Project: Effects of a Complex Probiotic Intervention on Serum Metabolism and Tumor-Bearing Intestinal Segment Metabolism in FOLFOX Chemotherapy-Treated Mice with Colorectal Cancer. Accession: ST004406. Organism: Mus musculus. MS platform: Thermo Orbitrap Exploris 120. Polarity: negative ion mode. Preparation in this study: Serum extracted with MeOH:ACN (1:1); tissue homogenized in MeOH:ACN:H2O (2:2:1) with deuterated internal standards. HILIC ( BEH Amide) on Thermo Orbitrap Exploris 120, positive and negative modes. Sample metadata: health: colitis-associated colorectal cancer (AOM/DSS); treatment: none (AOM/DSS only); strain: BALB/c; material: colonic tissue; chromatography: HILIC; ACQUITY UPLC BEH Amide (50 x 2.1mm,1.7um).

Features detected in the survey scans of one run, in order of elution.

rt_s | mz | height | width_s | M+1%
158 | 348.126 | 4.2e5 | 3 | -
158 | 468.169 | 3.4e5 | 3 | -
158 | 304.095 | 2.6e5 | 3 | -
158 | 264.034 | 2.4e5 | 4 | -
158 | 183.028 | 2.3e5 | 5 | -
158 | 252.062 | 1.8e5 | 6 | -
158 | 347.142 | 1.6e5 | 3 | -
158 | 130.082 | 1.5e5 | 3 | -
159 | 116.035 | 3.7e5 | 3 | -
159 | 364.086 | 2.2e5 | 4 | -
159 | 272.124 | 2.2e5 | 3 | -
159 | 96.020 | 2.2e5 | 5 | -
159 | 354.101 | 2.1e5 | 6 | 23
159 | 277.216 | 1.7e5 | 82 | -
159 | 176.056 | 1.7e5 | 4 | -
159 | 274.095 | 1.2e5 | 5 | -
159 | 263.050 | 1.2e5 | 5 | -
159 | 445.131 | 1.1e5 | 5 | -
159 | 267.008 | 3.5e5 | 8 | -
159 | 395.255 | 1.8e5 | 7 | 26
159 | 340.020 | 1.5e5 | 9 | -
159 | 282.982 | 1.4e5 | 7 | -
159 | 266.025 | 1.4e5 | 5 | -
159 | 324.042 | 1.2e5 | 7 | -
160 | 301.129 | 1.9e5 | 3 | -
160 | 292.129 | 1.5e5 | 3 | -
160 | 142.050 | 1.2e5 | 8 | -
160 | 386.157 | 1.1e5 | 3 | -
161 | 244.043 | 8.3e5 | 7 | -
161 | 187.108 | 5.0e5 | 3 | -
161 | 229.144 | 3.1e5 | 4 | -
161 | 272.061 | 2.2e5 | 7 | -
161 | 299.072 | 1.5e5 | 7 | -
161 | 156.052 | 1.2e5 | 7 | -
161 | 219.977 | 1.1e6 | 9 | 4
161 | 299.005 | 7.6e5 | 9 | -
161 | 222.951 | 2.9e5 | 8 | -
161 | 487.235 | 2.2e5 | 3 | -
161 | 223.019 | 1.8e5 | 15 | -
161 | 219.048 | 1.8e5 | 6 | -
161 | 314.979 | 1.5e5 | 9 | -
161 | 368.005 | 1.2e5 | 7 | -
162 | 130.050 | 3.4e5 | 3 | -
162 | 237.087 | 3.1e5 | 3 | -
162 | 234.975 | 2.4e5 | 15 | -
162 | 301.979 | 2.4e5 | 8 | -
162 | 206.974 | 1.8e5 | 7 | -
162 | 478.983 | 1.2e5 | 7 | -
163 | 290.054 | 1.1e6 | 4 | 21
163 | 306.032 | 7.5e5 | 3 | 11
163 | 230.046 | 7.2e5 | 3 | 8
163 | 236.004 | 5.7e5 | 9 | -
163 | 233.021 | 5.0e5 | 3 | -
163 | 372.057 | 4.3e5 | 4 | 19
163 | 388.033 | 4.2e5 | 4 | 12
163 | 284.061 | 2.5e5 | 8 | -
163 | 253.030 | 2.5e5 | 9 | -
163 | 293.029 | 2.3e5 | 3 | -
163 | 246.020 | 2.2e5 | 3 | -
163 | 226.996 | 2.1e5 | 9 | -
163 | 470.035 | 1.8e5 | 4 | -
163 | 448.043 | 1.4e5 | 4 | -
163 | 158.988 | 1.4e5 | 35 | -
163 | 309.006 | 1.3e5 | 4 | -
163 | 278.113 | 1.2e5 | 3 | -
163 | 375.032 | 1.2e5 | 4 | -
163 | 229.007 | 1.1e5 | 8 | -
163 | 454.060 | 1.1e5 | 4 | -
163 | 391.008 | 1.1e5 | 4 | -
164 | 244.129 | 2.7e5 | 3 | -
164 | 215.032 | 2.4e5 | 4 | -
164 | 328.106 | 2.2e5 | 3 | -
164 | 336.061 | 1.4e5 | 9 | -
164 | 259.012 | 1.3e5 | 4 | -
164 | 357.107 | 1.3e5 | 3 | -
164 | 255.046 | 1.3e5 | 9 | -
164 | 236.051 | 1.2e5 | 10 | -
165 | 173.093 | 1.1e6 | 3 | -
165 | 211.001 | 9.9e5 | 3 | -
165 | 258.145 | 7.0e5 | 4 | 10
165 | 181.071 | 4.4e5 | 6 | -
165 | 244.066 | 4.1e5 | 6 | -
165 | 235.973 | 2.5e5 | 15 | -
165 | 220.995 | 1.9e5 | 11 | -
165 | 179.022 | 1.2e5 | 6 | -
165 | 187.108 | 9.4e5 | 3 | 10
165 | 283.027 | 8.7e5 | 8 | 17
165 | 359.013 | 7.3e5 | 8 | 21
165 | 203.999 | 5.9e5 | 8 | -
165 | 343.036 | 3.8e5 | 7 | -
165 | 381.006 | 3.7e5 | 7 | -
165 | 174.992 | 3.3e5 | 10 | -
165 | 162.939 | 2.8e5 | 8 | -
165 | 365.030 | 2.8e5 | 7 | -
165 | 179.107 | 2.7e5 | 3 | -
165 | 374.991 | 2.7e5 | 7 | -
165 | 441.016 | 2.4e5 | 7 | -
165 | 286.002 | 2.3e5 | 7 | -
165 | 361.988 | 2.1e5 | 7 | 19
165 | 396.981 | 2.1e5 | 8 | -
165 | 223.097 | 1.6e5 | 3 | -
165 | 456.992 | 1.5e5 | 7 | -
165 | 180.006 | 1.5e5 | 9 | -
165 | 523.018 | 1.1e5 | 5 | -
165 | 399.955 | 1.1e5 | 6 | -
166 | 203.103 | 7.7e5 | 4 | 9
166 | 116.928 | 1.8e5 | 8 | -
167 | 167.020 | 5.7e5 | 7 | -
167 | 209.948 | 3.8e5 | 2 | -
167 | 213.124 | 1.3e5 | 3 | -
167 | 327.232 | 9.6e5 | 72 | -
167 | 305.247 | 7.8e5 | 122 | -
167 | 387.106 | 7.1e5 | 5 | 18
167 | 329.248 | 1.8e5 | 71 | 26
167 | 301.216 | 1.0e5 | 75 | -
168 | 885.081 | 5.7e5 | 3 | 78
168 | 338.011 | 3.8e5 | 4 | -
168 | 1037.058 | 3.6e5 | 4 | 36
168 | 316.033 | 2.1e5 | 7 | -
168 | 822.575 | 2.0e5 | 3 | 65
168 | 306.085 | 1.5e5 | 3 | -
168 | 1030.070 | 1.5e5 | 3 | -
168 | 206.030 | 1.3e5 | 10 | -
168 | 383.158 | 1.1e5 | 5 | -
169 | 811.584 | 1.6e6 | 3 | 53
169 | 1061.613 | 1.6e6 | 3 | 97
169 | 185.021 | 1.2e6 | 3 | -
169 | 874.592 | 1.2e6 | 3 | 67
169 | 937.100 | 9.9e5 | 3 | 183
169 | 79.957 | 9.1e5 | 4 | -
169 | 1062.114 | 8.8e5 | 3 | 171
169 | 999.607 | 8.4e5 | 3 | 74
169 | 1124.621 | 8.4e5 | 3 | 206
169 | 1186.627 | 7.4e5 | 3 | 81
169 | 125.006 | 7.0e5 | 3 | -
169 | 374.035 | 5.5e5 | 5 | -
169 | 947.588 | 5.2e5 | 3 | 95
169 | 1135.110 | 5.0e5 | 3 | -
169 | 1127.118 | 4.9e5 | 3 | 45
169 | 1010.096 | 4.8e5 | 3 | 93
169 | 1072.603 | 4.6e5 | 3 | 99
169 | 1146.098 | 4.3e5 | 4 | 56
169 | 955.575 | 3.2e5 | 3 | 58
169 | 1018.082 | 3.1e5 | 3 | 98
169 | 893.068 | 3.0e5 | 3 | 70
169 | 1073.103 | 3.0e5 | 3 | 154
169 | 1135.610 | 2.9e5 | 3 | 194
169 | 948.089 | 2.8e5 | 3 | 178
169 | 83.231 | 2.7e5 | 3 | -
169 | 97.122 | 2.7e5 | 3 | -
169 | 125.004 | 2.7e5 | 5 | -
169 | 1197.616 | 2.6e5 | 3 | 80
169 | 885.582 | 2.6e5 | 3 | 171
169 | 1010.596 | 2.5e5 | 3 | 178
169 | 1143.097 | 2.3e5 | 3 | 94
169 | 1080.590 | 2.3e5 | 3 | 73
169 | 628.056 | 1.9e5 | 3 | -
169 | 88.004 | 1.6e5 | 25 | -
169 | 1019.582 | 1.6e5 | 3 | 92
169 | 1083.591 | 1.6e5 | 3 | -
169 | 503.041 | 1.3e5 | 3 | -
169 | 111.013 | 1.3e5 | 3 | -
169 | 134.894 | 1.2e5 | 14 | -
169 | 158.045 | 1.1e5 | 6 | -
169 | 227.128 | 5.2e5 | 3 | -
169 | 1023.081 | 3.3e5 | 4 | -
169 | 105.019 | 2.3e5 | 8 | -
169 | 1162.072 | 2.3e5 | 3 | 52
169 | 306.251 | 1.8e5 | 80 | -
169 | 1154.082 | 1.8e5 | 3 | 92
169 | 398.079 | 1.6e5 | 5 | -
169 | 894.568 | 1.4e5 | 3 | 86
169 | 959.576 | 1.3e5 | 3 | -
169 | 183.138 | 1.2e5 | 3 | -
169 | 1146.597 | 1.2e5 | 3 | 198
169 | 326.995 | 1.2e5 | 7 | -
169 | 1155.587 | 1.1e5 | 3 | -
170 | 771.057 | 1.2e6 | 5 | 21
170 | 896.071 | 9.0e5 | 5 | -
170 | 787.030 | 7.6e5 | 5 | 21
170 | 205.064 | 3.8e5 | 3 | -
170 | 433.068 | 3.4e5 | 6 | -
170 | 898.068 | 3.4e5 | 5 | 30
170 | 181.028 | 3.2e5 | 4 | -
170 | 1022.085 | 3.1e5 | 4 | -
170 | 914.041 | 2.6e5 | 4 | -
170 | 967.561 | 1.6e5 | 3 | -
170 | 1166.071 | 1.4e5 | 3 | -
171 | 521.033 | 1.5e6 | 7 | 10
171 | 646.045 | 1.1e6 | 6 | 17
171 | 537.004 | 1.1e6 | 7 | 11
171 | 662.016 | 8.3e5 | 6 | 16
171 | 364.090 | 4.7e5 | 7 | 16
171 | 403.101 | 4.3e5 | 7 | 15
171 | 304.069 | 3.2e5 | 4 | -
171 | 187.002 | 3.0e5 | 6 | -
171 | 934.023 | 2.7e5 | 3 | -
171 | 307.263 | 2.4e5 | 123 | -
171 | 918.050 | 2.1e5 | 4 | -
171 | 308.054 | 1.8e5 | 13 | -
